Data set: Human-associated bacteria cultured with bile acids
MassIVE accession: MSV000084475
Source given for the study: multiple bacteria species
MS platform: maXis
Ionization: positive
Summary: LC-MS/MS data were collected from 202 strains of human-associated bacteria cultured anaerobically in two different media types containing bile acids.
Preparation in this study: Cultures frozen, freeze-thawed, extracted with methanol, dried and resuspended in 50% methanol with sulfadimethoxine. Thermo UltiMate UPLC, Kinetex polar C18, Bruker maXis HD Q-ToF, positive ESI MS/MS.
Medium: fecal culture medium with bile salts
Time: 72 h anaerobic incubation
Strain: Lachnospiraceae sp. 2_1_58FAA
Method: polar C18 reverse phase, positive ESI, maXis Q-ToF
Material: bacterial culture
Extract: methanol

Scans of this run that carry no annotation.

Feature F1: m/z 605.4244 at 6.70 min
- 605.426 | 100
- 467.374 | 17
- 518.312 | 17
- 336.924 | 16
- 329.094 | 13
- 589.270 | 13
- 508.482 | 12
- 392.477 | 12
- 266.000 | 11
- 306.244 | 11
- 398.137 | 11
- 262.170 | 10
- 279.157 | 10
- 323.156 | 10

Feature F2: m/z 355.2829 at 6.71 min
- 355.280 | 100
- 227.179 | 15
- 199.154 | 11
- 353.215 | 10
- 148.001 | 9
- 151.081 | 8
- 220.219 | 8
- 185.133 | 8
- 161.134 | 7
- 105.067 | 7
- 169.099 | 7
- 218.865 | 7
- 253.173 | 6
- 147.081 | 6

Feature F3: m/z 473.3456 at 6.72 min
- 473.346 | 100
- 251.048 | 63
- 363.175 | 43
- 307.109 | 33
- 213.055 | 20
- 308.110 | 15
- 364.175 | 11
- 208.043 | 11
- 289.096 | 11
- 183.048 | 8
- 200.001 | 8
- 142.936 | 7
- 197.052 | 7
- 363.216 | 7

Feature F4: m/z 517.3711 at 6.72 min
- 517.370 | 100
- 184.074 | 15
- 515.369 | 10
- 189.015 | 10
- 392.288 | 10
- 166.089 | 9
- 90.978 | 9
- 351.906 | 9
- 181.048 | 8
- 183.908 | 8
- 258.267 | 8
- 264.894 | 8
- 479.345 | 8
- 515.319 | 8

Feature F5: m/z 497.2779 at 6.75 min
- 497.282 | 100
- 441.230 | 32
- 135.115 | 16
- 381.190 | 16
- 79.068 | 14
- 104.105 | 14
- 193.091 | 12
- 284.815 | 12
- 119.083 | 12
- 135.079 | 12
- 90.976 | 12
- 495.348 | 12
- 155.012 | 12
- 198.005 | 11

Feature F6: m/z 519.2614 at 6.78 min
- 519.261 | 100
- 133.103 | 10
- 463.305 | 9
- 146.987 | 9
- 106.972 | 8
- 140.069 | 8
- 184.076 | 8
- 333.213 | 8
- 414.784 | 8
- 184.895 | 7
- 246.892 | 7
- 282.296 | 7
- 164.928 | 6
- 517.333 | 6

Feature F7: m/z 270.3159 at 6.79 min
- 270.313 | 100
- 186.222 | 51
- 143.998 | 5
- 253.132 | 5
- 184.833 | 5
- 95.084 | 4
- 106.084 | 4
- 145.121 | 4
- 81.069 | 4
- 92.051 | 4
- 187.223 | 4
- 254.244 | 4
- 184.202 | 4
- 222.044 | 3

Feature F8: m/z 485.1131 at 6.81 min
- 485.111 | 100
- 223.063 | 11
- 155.074 | 10
- 99.084 | 9
- 258.865 | 9
- 300.075 | 8
- 438.281 | 8
- 206.110 | 8
- 281.054 | 8
- 184.072 | 8
- 310.298 | 8
- 437.262 | 8
- 140.070 | 7
- 185.891 | 7

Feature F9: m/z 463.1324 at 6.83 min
- 299.060 | 100
- 225.040 | 99
- 223.063 | 73
- 281.050 | 71
- 300.063 | 39
- 227.041 | 22
- 224.066 | 20
- 226.048 | 19
- 297.082 | 17
- 284.038 | 14
- 283.046 | 13
- 301.055 | 12
- 149.044 | 11
- 211.023 | 11

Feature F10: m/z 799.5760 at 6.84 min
- 184.074 | 100
- 355.263 | 73
- 356.269 | 24
- 185.078 | 12
- 611.356 | 7
- 373.281 | 6
- 727.534 | 6
- 213.165 | 6
- 320.867 | 6
- 661.538 | 6
- 797.516 | 6
- 245.156 | 5
- 725.562 | 5
- 86.098 | 5

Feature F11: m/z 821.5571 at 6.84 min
- 184.073 | 100
- 821.552 | 74
- 818.675 | 9
- 185.076 | 8
- 499.143 | 6
- 360.029 | 6
- 819.044 | 5
- 242.943 | 5
- 226.048 | 5
- 638.588 | 4
- 115.964 | 4
- 146.977 | 4
- 352.804 | 4
- 86.096 | 4

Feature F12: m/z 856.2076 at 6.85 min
- 856.212 | 100
- 226.953 | 24
- 670.621 | 23
- 305.988 | 19
- 117.962 | 18
- 519.258 | 18
- 671.614 | 17
- 854.427 | 17
- 164.008 | 16
- 795.613 | 15
- 689.103 | 14
- 216.923 | 14
- 604.136 | 13
- 720.880 | 13

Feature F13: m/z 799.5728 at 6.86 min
- 355.263 | 100
- 184.074 | 80
- 356.267 | 35
- 337.253 | 9
- 709.531 | 8
- 711.523 | 5
- 221.150 | 4
- 728.533 | 4
- 162.134 | 4
- 185.067 | 4
- 313.217 | 4
- 373.277 | 4
- 353.253 | 4
- 107.085 | 3

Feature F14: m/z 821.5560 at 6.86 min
- 184.076 | 100
- 821.554 | 90
- 185.076 | 12
- 86.096 | 6
- 305.985 | 6
- 195.012 | 5
- 414.269 | 5
- 374.281 | 5
- 766.571 | 5
- 465.360 | 5
- 382.800 | 5
- 280.900 | 4
- 90.977 | 4
- 691.536 | 4

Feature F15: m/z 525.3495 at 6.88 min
- 525.354 | 100
- 283.263 | 48
- 251.087 | 18
- 184.887 | 15
- 164.929 | 14
- 104.112 | 14
- 184.070 | 14
- 437.925 | 14
- 251.134 | 13
- 252.883 | 13
- 522.362 | 12
- 132.099 | 12
- 284.285 | 12
- 239.093 | 11

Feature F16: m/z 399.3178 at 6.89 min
- 298.279 | 100
- 252.273 | 60
- 189.164 | 58
- 352.119 | 48
- 253.265 | 46
- 211.119 | 45
- 208.968 | 43
- 90.974 | 40
- 315.273 | 40
- 98.093 | 40
- 91.052 | 39
- 116.962 | 38
- 271.241 | 38
- 309.804 | 38

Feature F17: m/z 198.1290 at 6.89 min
- 91.053 | 100
- 116.142 | 13
- 107.052 | 12
- 93.072 | 11
- 102.038 | 10
- 169.076 | 10
- 183.073 | 9
- 83.086 | 9
- 159.944 | 9
- 155.969 | 8
- 162.023 | 8
- 92.056 | 7
- 153.081 | 7
- 116.100 | 7

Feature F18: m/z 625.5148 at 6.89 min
- 622.028 | 100
- 623.035 | 26
- 540.005 | 16
- 477.992 | 6
- 558.017 | 5
- 393.971 | 4
- 541.012 | 3
- 475.995 | 3
- 455.989 | 3
- 623.228 | 3

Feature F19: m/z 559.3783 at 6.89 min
- 559.378 | 100
- 311.289 | 20
- 226.953 | 16
- 524.342 | 16
- 437.269 | 16
- 188.071 | 15
- 443.318 | 15
- 251.082 | 13
- 289.147 | 13
- 226.176 | 13
- 188.128 | 13
- 556.256 | 12
- 158.965 | 12
- 147.082 | 12

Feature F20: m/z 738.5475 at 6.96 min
- 738.547 | 100
- 184.073 | 11
- 735.477 | 11
- 226.953 | 5
- 181.100 | 4
- 735.545 | 4
- 123.116 | 3
- 736.977 | 3
- 171.018 | 3
- 381.152 | 3
- 691.526 | 3
- 117.096 | 3
- 133.106 | 3
- 204.185 | 3

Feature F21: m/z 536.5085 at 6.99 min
- 264.270 | 100
- 282.275 | 25
- 256.267 | 15
- 123.115 | 12
- 83.089 | 11
- 265.270 | 10
- 477.350 | 10
- 97.104 | 9
- 215.124 | 9
- 249.111 | 9
- 191.071 | 9
- 175.110 | 8
- 356.067 | 8
- 221.228 | 8

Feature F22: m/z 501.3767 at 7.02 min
- 501.374 | 100
- 158.965 | 21
- 226.950 | 18
- 90.978 | 15
- 184.887 | 13
- 499.362 | 9
- 252.872 | 7
- 304.979 | 6
- 332.304 | 6
- 402.293 | 6
- 80.947 | 5
- 145.096 | 5
- 437.181 | 5
- 320.866 | 5

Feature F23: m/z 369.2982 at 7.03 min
- 369.298 | 100
- 184.888 | 22
- 235.991 | 4
- 86.096 | 4
- 93.067 | 4
- 81.071 | 4
- 91.053 | 4
- 311.086 | 4
- 106.085 | 4
- 109.102 | 4
- 185.060 | 4
- 161.017 | 4
- 85.077 | 4
- 83.079 | 3

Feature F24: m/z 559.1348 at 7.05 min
- 559.134 | 100
- 311.293 | 15
- 312.294 | 7
- 356.069 | 6
- 285.017 | 5
- 227.042 | 5
- 265.265 | 5
- 226.953 | 5
- 357.074 | 5
- 301.209 | 4
- 283.261 | 4
- 216.923 | 4
- 223.063 | 4
- 148.937 | 3

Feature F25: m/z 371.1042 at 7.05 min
- 285.013 | 100
- 369.299 | 52
- 267.002 | 43
- 355.071 | 42
- 299.066 | 37
- 286.009 | 37
- 268.980 | 31
- 287.012 | 26
- 301.064 | 24
- 167.058 | 22
- 268.000 | 19
- 280.306 | 18
- 173.014 | 16
- 281.065 | 13
